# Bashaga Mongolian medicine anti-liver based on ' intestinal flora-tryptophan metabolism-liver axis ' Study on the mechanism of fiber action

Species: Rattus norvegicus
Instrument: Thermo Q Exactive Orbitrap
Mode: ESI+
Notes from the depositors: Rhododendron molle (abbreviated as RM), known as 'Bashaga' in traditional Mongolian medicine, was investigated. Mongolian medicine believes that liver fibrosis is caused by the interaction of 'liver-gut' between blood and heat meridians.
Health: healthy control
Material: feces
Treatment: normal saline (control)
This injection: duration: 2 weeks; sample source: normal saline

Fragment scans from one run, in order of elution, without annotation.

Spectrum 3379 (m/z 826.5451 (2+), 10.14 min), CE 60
(309.279 100),
(133.086 19),
(310.282 12),
(1534.876 4),
(757.917 4),
(520.928 3),
(1376.202 3),
(191.372 3),
(177.112 3),
(501.996 3)

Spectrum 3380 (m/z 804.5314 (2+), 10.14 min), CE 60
(309.279 100),
(133.086 17),
(310.283 5),
(1401.060 4),
(309.315 3)

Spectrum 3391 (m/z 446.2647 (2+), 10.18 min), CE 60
(146.097 100),
(87.045 52),
(180.128 40),
(319.217 38),
(204.138 14),
(158.096 13),
(423.264 13),
(91.055 12),
(232.151 12),
(132.081 12),
(203.131 12),
(144.081 11),
(118.065 11),
(117.058 6)

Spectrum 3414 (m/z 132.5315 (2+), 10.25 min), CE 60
(98.008 100),
(89.003 92),
(117.960 73),
(100.511 31),
(118.968 22),
(135.970 22),
(115.965 15),
(97.010 15),
(109.516 13),
(107.013 12),
(88.005 10),
(59.931 7),
(99.006 6),
(98.508 6)

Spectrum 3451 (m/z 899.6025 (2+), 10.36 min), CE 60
(607.397 100),
(608.402 23),
(1075.160 6),
(648.421 6),
(463.353 6),
(373.941 5),
(295.990 4),
(206.302 4),
(245.779 4),
(217.194 4),
(217.613 3),
(166.981 3)

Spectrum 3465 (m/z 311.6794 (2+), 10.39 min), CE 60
(81.071 100),
(67.055 89),
(105.070 76),
(95.086 74),
(55.055 67),
(119.086 67),
(93.071 67),
(91.055 62),
(161.133 58),
(79.055 57),
(347.139 50),
(176.156 48),
(116.972 48),
(57.936 40)

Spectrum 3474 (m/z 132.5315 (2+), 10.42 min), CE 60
(98.008 100),
(89.003 94),
(117.960 71),
(100.511 31),
(118.968 21),
(135.970 19),
(115.965 17),
(97.010 14),
(109.516 13),
(107.013 12),
(88.005 11),
(98.508 8),
(97.513 8),
(59.931 6)

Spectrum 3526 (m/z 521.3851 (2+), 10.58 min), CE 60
(89.060 100),
(133.086 38),
(73.029 33),
(177.112 15),
(87.045 14),
(85.102 13),
(92.304 10),
(80.055 4),
(81.070 4)

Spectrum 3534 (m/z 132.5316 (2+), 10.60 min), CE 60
(98.008 100),
(89.003 88),
(117.960 73),
(100.511 30),
(118.968 24),
(135.970 22),
(115.964 16),
(109.516 13),
(97.010 12),
(88.005 12),
(107.013 12),
(97.512 8),
(59.931 7),
(89.504 6)

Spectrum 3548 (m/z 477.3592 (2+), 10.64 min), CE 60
(89.060 100),
(133.086 43),
(73.029 35),
(71.086 21),
(87.045 15),
(85.102 12),
(177.112 11),
(102.068 7),
(73.066 7),
(80.055 6),
(124.081 5),
(92.307 4)

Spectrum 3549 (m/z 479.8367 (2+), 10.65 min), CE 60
(89.060 100),
(133.086 37),
(569.317 31),
(657.363 28),
(71.086 26),
(613.343 25),
(85.102 19),
(92.304 16),
(701.393 15),
(177.112 13),
(69.071 12),
(765.527 12),
(809.549 8),
(614.344 8)

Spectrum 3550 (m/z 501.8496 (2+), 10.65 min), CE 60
(89.060 100),
(657.366 30),
(133.086 24),
(701.385 24),
(71.086 23),
(92.306 19),
(613.342 13),
(765.535 13),
(177.112 12),
(87.045 11),
(85.102 10),
(789.438 9),
(853.587 8),
(985.664 8)

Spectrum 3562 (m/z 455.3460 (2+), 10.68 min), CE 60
(89.060 100),
(133.086 39),
(73.029 30),
(71.086 22),
(87.045 15),
(85.102 15),
(177.112 14),
(99.027 8),
(73.066 7),
(141.073 6),
(92.305 6),
(102.068 5),
(80.055 3)

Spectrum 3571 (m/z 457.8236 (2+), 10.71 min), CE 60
(89.060 100),
(71.086 31),
(569.310 29),
(133.086 27),
(525.288 23),
(613.339 23),
(92.306 23),
(69.071 18),
(481.262 16),
(701.391 14),
(765.532 13),
(657.368 13),
(85.102 13),
(81.071 13)

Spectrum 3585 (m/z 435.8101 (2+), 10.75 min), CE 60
(89.060 100),
(71.086 42),
(569.316 40),
(133.086 32),
(200.237 30),
(613.340 23),
(481.260 23),
(525.289 21),
(218.154 21),
(853.581 20),
(85.102 19),
(657.363 12),
(69.071 7),
(83.086 7)

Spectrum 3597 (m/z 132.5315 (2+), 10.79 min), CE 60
(98.008 100),
(89.003 85),
(117.960 81),
(100.511 30),
(118.968 24),
(135.970 23),
(97.010 18),
(115.964 15),
(109.516 14),
(88.005 14),
(107.013 11),
(59.931 8),
(97.512 6),
(99.006 6)

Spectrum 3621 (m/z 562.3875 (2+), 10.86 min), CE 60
(283.263 100),
(89.060 33),
(284.267 16),
(133.086 15),
(87.045 15),
(99.045 13),
(95.086 10),
(81.071 8),
(83.050 6),
(85.102 5),
(111.044 4),
(307.265 4),
(155.070 4),
(109.102 4)

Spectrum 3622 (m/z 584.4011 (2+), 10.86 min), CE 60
(283.263 100),
(89.060 32),
(87.045 17),
(133.086 14),
(284.267 12),
(99.045 10),
(95.086 8),
(91.055 7),
(81.071 7),
(83.050 6),
(92.307 5),
(92.301 4),
(83.086 3),
(177.111 3)

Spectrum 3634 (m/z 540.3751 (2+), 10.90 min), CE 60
(283.263 100),
(89.060 33),
(133.086 16),
(87.045 13),
(284.266 13),
(99.045 12),
(95.086 8),
(81.071 7),
(83.050 6),
(111.044 5),
(155.070 4),
(125.060 3),
(92.302 3)

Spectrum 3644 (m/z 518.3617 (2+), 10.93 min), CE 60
(283.263 100),
(89.060 39),
(87.045 18),
(133.086 13),
(284.267 12),
(81.071 12),
(99.045 11),
(95.086 9),
(92.304 7),
(73.029 6),
(83.050 6),
(111.045 5),
(83.086 5),
(109.102 5)

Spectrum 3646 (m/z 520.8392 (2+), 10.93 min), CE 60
(283.263 100),
(741.387 71),
(785.410 23),
(742.393 18),
(89.060 16),
(284.267 15),
(95.086 12),
(99.045 11),
(81.071 11),
(891.562 8),
(847.535 8),
(92.307 8),
(1023.639 8),
(87.045 7)

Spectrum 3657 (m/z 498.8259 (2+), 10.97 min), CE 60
(283.263 100),
(697.361 76),
(741.389 36),
(89.060 29),
(87.045 28),
(69.034 25),
(698.368 21),
(284.267 18),
(71.086 18),
(73.029 17),
(979.608 17),
(99.045 15),
(803.506 15),
(95.086 11)

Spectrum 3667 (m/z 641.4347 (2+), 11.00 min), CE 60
(309.279 100),
(89.060 39),
(133.086 20),
(99.045 19),
(310.281 12),
(641.443 11),
(95.086 10),
(111.045 8),
(93.070 7),
(95.050 5),
(92.302 4),
(107.086 3),
(121.101 3),
(92.308 3)

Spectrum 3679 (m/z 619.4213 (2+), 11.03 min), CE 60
(309.279 100),
(89.060 46),
(133.086 22),
(99.045 20),
(87.045 20),
(310.283 17),
(95.086 14),
(111.044 10),
(93.070 8),
(155.070 7),
(91.055 6),
(121.101 5),
(109.102 5),
(177.113 5)

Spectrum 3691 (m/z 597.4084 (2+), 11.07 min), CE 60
(309.279 100),
(89.060 38),
(99.044 22),
(87.045 22),
(133.086 17),
(310.283 15),
(83.086 11),
(95.086 11),
(83.050 10),
(93.071 9),
(92.306 7),
(97.102 6),
(111.044 6),
(91.055 5)

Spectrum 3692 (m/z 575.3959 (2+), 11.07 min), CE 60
(309.279 100),
(89.060 40),
(81.071 26),
(87.045 21),
(99.045 18),
(133.086 18),
(95.086 18),
(93.071 14),
(83.086 14),
(83.050 12),
(310.283 11),
(91.055 7),
(111.045 7),
(107.086 6)

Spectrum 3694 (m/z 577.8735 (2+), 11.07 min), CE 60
(309.279 100),
(829.441 87),
(830.446 29),
(873.457 24),
(81.071 22),
(89.061 21),
(95.086 16),
(99.045 15),
(310.281 14),
(83.086 13),
(917.573 12),
(961.610 11),
(93.071 11),
(653.336 9)

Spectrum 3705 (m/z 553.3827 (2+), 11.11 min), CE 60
(309.279 100),
(89.060 44),
(81.071 23),
(133.086 23),
(87.045 23),
(99.045 23),
(95.086 17),
(79.055 13),
(83.086 12),
(310.282 12),
(93.071 11),
(109.102 8),
(111.045 8),
(83.050 8)

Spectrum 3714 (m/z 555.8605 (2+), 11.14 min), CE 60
(309.279 100),
(785.414 97),
(786.422 32),
(89.060 31),
(81.071 28),
(99.045 23),
(829.427 22),
(79.055 20),
(93.071 19),
(95.086 16),
(83.086 16),
(310.282 14),
(121.102 14),
(830.443 12)

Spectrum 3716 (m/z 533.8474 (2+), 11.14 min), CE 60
(741.388 100),
(309.279 95),
(81.071 38),
(785.406 31),
(742.392 28),
(95.086 26),
(79.055 24),
(83.086 21),
(99.045 21),
(89.060 19),
(310.283 16),
(93.070 15),
(1049.651 15),
(829.520 14)

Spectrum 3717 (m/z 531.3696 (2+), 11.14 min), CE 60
(309.279 100),
(89.060 48),
(81.071 28),
(133.086 26),
(87.045 25),
(99.045 21),
(310.283 18),
(79.055 17),
(95.086 16),
(83.086 15),
(93.071 12),
(83.050 11),
(111.045 10),
(97.102 7)

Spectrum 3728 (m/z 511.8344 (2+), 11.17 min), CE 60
(697.362 100),
(309.279 97),
(741.386 60),
(698.372 41),
(89.060 30),
(1005.635 27),
(95.086 27),
(81.071 25),
(79.055 24),
(92.307 24),
(99.045 23),
(83.086 21),
(73.029 18),
(310.284 17)

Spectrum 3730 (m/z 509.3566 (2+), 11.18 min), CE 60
(309.279 100),
(89.060 53),
(87.045 28),
(99.045 28),
(81.071 26),
(79.055 20),
(95.086 19),
(133.086 18),
(83.086 18),
(310.283 17),
(109.102 12),
(93.070 10),
(111.044 9),
(155.070 9)

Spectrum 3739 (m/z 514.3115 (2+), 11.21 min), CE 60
(514.310 100),
(1005.634 65),
(1006.632 36),
(87.045 34),
(92.305 21),
(357.615 6),
(520.860 6),
(541.309 5),
(403.587 5),
(94.824 5),
(224.764 4)

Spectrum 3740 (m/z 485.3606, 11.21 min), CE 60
(485.361 100),
(53.929 3),
(462.679 2),
(53.927 2),
(237.008 2)

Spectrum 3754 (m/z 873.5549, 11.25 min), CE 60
(873.554 100),
(97.062 5),
(659.227 2),
(552.712 1),
(573.371 1)

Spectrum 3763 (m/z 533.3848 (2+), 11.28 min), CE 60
(309.279 100),
(89.060 54),
(81.071 27),
(133.086 21),
(95.086 20),
(79.055 15),
(92.304 15),
(310.283 14),
(87.045 14),
(93.070 13),
(741.385 13),
(83.086 12),
(109.102 8),
(785.404 5)

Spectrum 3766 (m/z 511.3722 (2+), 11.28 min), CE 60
(309.279 100),
(89.060 69),
(133.086 35),
(81.071 27),
(95.086 22),
(83.086 18),
(310.282 17),
(79.055 17),
(87.045 14),
(93.071 14),
(97.102 12),
(177.113 10),
(73.029 8),
(135.117 7)

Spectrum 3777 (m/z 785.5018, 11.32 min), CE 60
(785.502 100),
(92.302 8),
(92.308 7),
(172.383 2),
(87.278 2),
(91.301 2),
(68.223 2),
(59.050 2),
(147.476 2),
(62.622 2),
(58.468 2)

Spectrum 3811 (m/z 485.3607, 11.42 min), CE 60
(485.360 100),
(59.050 7),
(87.045 6),
(89.060 5),
(371.066 4),
(53.929 3),
(117.090 3),
(81.113 3)

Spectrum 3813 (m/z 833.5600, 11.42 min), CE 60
(833.559 100),
(59.050 6),
(146.097 4),
(520.887 4),
(87.045 4),
(594.608 3),
(446.175 3),
(118.065 3),
(223.773 3),
(94.923 2),
(118.109 2)

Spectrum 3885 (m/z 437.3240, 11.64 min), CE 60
(437.324 100),
(189.982 1),
(142.071 1),
(59.970 1),
(66.030 1)

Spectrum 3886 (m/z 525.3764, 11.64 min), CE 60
(525.377 100),
(73.029 1),
(389.148 1),
(67.055 1),
(100.127 1),
(54.895 1)

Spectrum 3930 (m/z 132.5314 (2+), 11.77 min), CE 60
(98.008 100),
(89.003 87),
(117.960 67),
(100.511 30),
(118.968 22),
(135.970 19),
(115.965 15),
(107.013 14),
(97.010 13),
(109.516 13),
(88.005 10),
(98.509 7),
(59.931 6),
(97.512 6)

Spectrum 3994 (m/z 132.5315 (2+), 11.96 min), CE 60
(89.003 100),
(98.008 97),
(117.960 74),
(100.511 34),
(135.970 22),
(118.968 20),
(88.005 16),
(97.010 15),
(115.965 14),
(109.516 11),
(59.931 8),
(107.013 8),
(97.512 8),
(98.509 6)

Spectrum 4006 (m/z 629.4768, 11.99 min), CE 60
(629.474 100),
(611.457 10),
(394.780 9),
(440.765 9),
(59.050 6)

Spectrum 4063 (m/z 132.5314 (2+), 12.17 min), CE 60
(98.008 100),
(89.003 84),
(117.960 73),
(100.511 34),
(118.968 22),
(135.970 22),
(97.010 17),
(109.516 15),
(115.965 13),
(88.005 12),
(107.013 12),
(97.512 9),
(99.006 6),
(98.509 6)

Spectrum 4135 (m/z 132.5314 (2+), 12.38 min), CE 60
(98.008 100),
(89.003 83),
(117.960 70),
(100.511 28),
(118.968 21),
(135.970 21),
(97.010 14),
(115.965 13),
(88.005 13),
(109.516 12),
(107.013 11),
(97.512 9),
(98.508 9),
(99.007 7)

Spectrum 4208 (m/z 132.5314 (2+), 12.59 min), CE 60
(98.008 100),
(89.003 90),
(117.960 74),
(100.511 34),
(118.968 23),
(135.970 20),
(97.010 15),
(109.516 14),
(115.965 13),
(107.013 12),
(88.005 11),
(98.509 9),
(59.931 8),
(97.513 7)

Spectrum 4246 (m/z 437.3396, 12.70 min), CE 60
(437.339 100),
(92.303 7),
(83.345 3),
(52.377 3),
(133.098 3),
(86.155 3),
(119.779 3),
(53.816 2)

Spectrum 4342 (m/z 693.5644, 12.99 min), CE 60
(693.567 100),
(59.050 35),
(414.943 10),
(116.059 10),
(652.235 10),
(500.929 10),
(153.990 9),
(174.927 9),
(264.045 9),
(82.994 9),
(173.017 9),
(101.108 8),
(54.005 7)
